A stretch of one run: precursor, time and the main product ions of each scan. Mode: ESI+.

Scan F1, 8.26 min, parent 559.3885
mass/charge,RA
559.391,100
557.377,3
556.279,2
515.324,2
513.396,2
557.318,2

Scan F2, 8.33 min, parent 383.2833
mass/charge,RA
383.284,100
381.339,5

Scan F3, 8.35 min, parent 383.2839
mass/charge,RA
383.284,100
381.332,5
129.048,3

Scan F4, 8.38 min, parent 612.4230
mass/charge,RA
612.424,100
310.321,5
282.283,4
117.094,4
175.136,3
299.308,2
233.180,2
281.305,1
565.584,1
327.346,1
563.380,1
609.384,1
479.258,1

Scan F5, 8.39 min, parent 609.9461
mass/charge,RA
175.134,100
310.317,91
117.094,80
309.289,61
565.579,59
282.286,52
233.179,48
607.426,41
327.344,35
331.214,32
299.309,32
447.303,25
608.417,24
546.376,21

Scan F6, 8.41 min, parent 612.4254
mass/charge,RA
612.424,100
117.094,7
282.286,4
310.315,4
87.045,3
609.389,3
175.138,3
233.180,2
327.343,2
565.579,2
539.252,2
313.203,2
389.256,2
186.127,2

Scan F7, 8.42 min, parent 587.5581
mass/charge,RA
587.558,100
585.413,5
585.375,3
453.250,2
584.400,2
583.898,2

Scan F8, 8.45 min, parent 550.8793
mass/charge,RA
87.046,100
355.077,72
530.350,68
299.068,40
223.067,40
285.015,30
225.044,28
133.088,24
530.860,21
226.048,18
281.059,17
356.075,15
286.018,15
203.140,14

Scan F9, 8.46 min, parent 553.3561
mass/charge,RA
553.360,100
355.078,19
550.639,14
223.069,14
299.068,10
225.050,10
87.045,10
551.645,8
285.015,7
530.350,7
530.855,5
133.088,4
356.074,4
300.069,3

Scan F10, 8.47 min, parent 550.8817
mass/charge,RA
223.068,100
530.360,100
87.047,97
299.068,87
355.075,75
530.859,58
225.046,43
327.210,33
359.212,33
285.012,32
371.116,31
479.276,30
549.375,30

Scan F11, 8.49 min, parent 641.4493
mass/charge,RA
641.449,100
117.094,4
233.182,3
175.138,3
371.248,2
331.216,2
389.261,1
157.106,1
505.340,1
142.941,1
115.077,1
118.102,1
99.084,1

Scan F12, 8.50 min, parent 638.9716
mass/charge,RA
117.093,100
175.136,27
309.292,26
233.180,24
389.262,24
635.429,19
636.413,17
99.083,15
133.088,15
157.127,15
115.077,15
563.387,14
635.755,14
390.858,13

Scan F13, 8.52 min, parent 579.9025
mass/charge,RA
87.047,100
559.374,47
203.134,28
559.878,23
475.296,10
341.199,9
282.285,9
417.252,8
87.026,8
117.092,8
145.088,7
359.211,7
577.346,6
99.083,6

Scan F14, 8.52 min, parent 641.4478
mass/charge,RA
641.447,100
117.094,3
175.138,3
639.415,2
447.302,2
389.267,2
313.205,1
115.078,1
622.431,1
133.092,1
89.062,1

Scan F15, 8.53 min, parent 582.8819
mass/charge,RA
582.881,100
87.046,23
559.377,11
559.878,9
581.376,3
417.254,3
341.202,3
457.292,2
359.210,2
399.238,2
282.287,2
475.301,2
581.293,2
560.884,2

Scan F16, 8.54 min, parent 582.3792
mass/charge,RA
582.380,100
87.046,17
559.376,7
559.875,6
417.253,3
560.373,2
203.133,2
341.195,2
475.295,2
158.967,1
457.286,1
88.048,1
200.125,1
359.207,1

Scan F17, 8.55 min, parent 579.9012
mass/charge,RA
87.047,100
559.376,38
559.878,16
203.130,14
156.968,12
341.199,9
417.251,7
261.172,7
577.388,7
533.332,6
399.240,6

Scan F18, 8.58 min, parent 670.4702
mass/charge,RA
670.471,100
175.137,6
117.095,6
313.203,2
622.040,2
389.257,2
233.181,2
667.432,2
226.961,2
621.417,2
371.247,1
99.083,1
311.303,1

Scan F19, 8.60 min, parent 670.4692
mass/charge,RA
670.470,100
117.093,6
175.136,3
447.299,2
389.261,2
233.180,2
331.216,2
622.046,2
505.367,1
99.084,1
186.128,1
313.208,1
176.140,1
87.043,1

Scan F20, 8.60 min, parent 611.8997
mass/charge,RA
611.903,100
87.046,20
588.399,9
310.318,8
282.283,7
299.311,6
588.898,5
327.344,4
565.579,3
479.266,3
203.136,3
355.080,2
589.403,2
341.199,2

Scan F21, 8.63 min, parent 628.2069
mass/charge,RA
355.077,100
299.069,59
223.068,43
285.015,39
356.078,32
225.049,25
359.036,25
371.109,21
300.069,16
357.075,15
224.068,12
372.109,12
286.017,10
281.057,9

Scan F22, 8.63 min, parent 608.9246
mass/charge,RA
87.046,100
607.302,47
282.283,29
310.316,29
588.399,21
588.896,14
565.578,14
299.311,12
327.343,11
417.256,10
203.131,9
309.337,8
475.299,7
359.208,7

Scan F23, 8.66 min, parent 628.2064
mass/charge,RA
355.078,100
299.069,62
223.068,61
356.080,49
285.017,36
225.049,29
359.039,27
371.111,26
357.078,21
300.070,20
625.420,14
429.098,13
372.113,11
360.036,10

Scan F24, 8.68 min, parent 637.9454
mass/charge,RA
87.046,100
617.420,21
203.133,17
117.093,14
319.220,11
145.090,10
617.920,9
309.288,9
226.954,8
533.342,8
475.297,7
618.421,7
88.049,7
261.178,7

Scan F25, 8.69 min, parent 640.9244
mass/charge,RA
640.925,100
87.046,31
617.419,9
617.921,7
203.133,5
417.250,4
475.298,4
341.203,3
261.176,3
618.426,3
533.344,2
145.087,2
359.210,2
200.125,2

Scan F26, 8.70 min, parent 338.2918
mass/charge,RA
338.292,100
134.100,28
266.199,7
267.203,6
135.101,4
296.156,2

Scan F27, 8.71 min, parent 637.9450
mass/charge,RA
87.046,100
617.423,24
203.132,14
617.922,12
341.201,10
175.138,8
117.094,7
475.299,6
417.253,6
233.180,5
145.089,5
319.217,5
618.426,5
88.049,5

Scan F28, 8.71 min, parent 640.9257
mass/charge,RA
640.925,100
87.046,30
617.423,11
203.133,6
617.925,6
591.374,3
475.298,3
618.424,3
145.090,3
341.202,3
588.396,2
417.256,2
261.174,2
88.048,2

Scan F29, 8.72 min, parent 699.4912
mass/charge,RA
699.493,100
175.137,9
117.094,8
233.184,3
389.258,3
157.111,3
447.295,2
505.344,2
563.393,2
429.294,2
487.339,2
313.207,1
640.421,1
697.462,1

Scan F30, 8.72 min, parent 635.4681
mass/charge,RA
87.046,100
203.131,15
117.095,12
175.138,9
633.411,9
617.425,8
417.250,7
475.296,7
145.091,7
261.176,6
311.310,5
200.130,5
533.339,5
633.165,4

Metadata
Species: Mus musculus
Instrument: maXis
Study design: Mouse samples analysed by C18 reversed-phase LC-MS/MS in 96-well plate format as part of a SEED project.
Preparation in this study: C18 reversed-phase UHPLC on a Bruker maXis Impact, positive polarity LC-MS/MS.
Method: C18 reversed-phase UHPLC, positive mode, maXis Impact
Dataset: SEED - select analysis files
Tags: SEED
Repository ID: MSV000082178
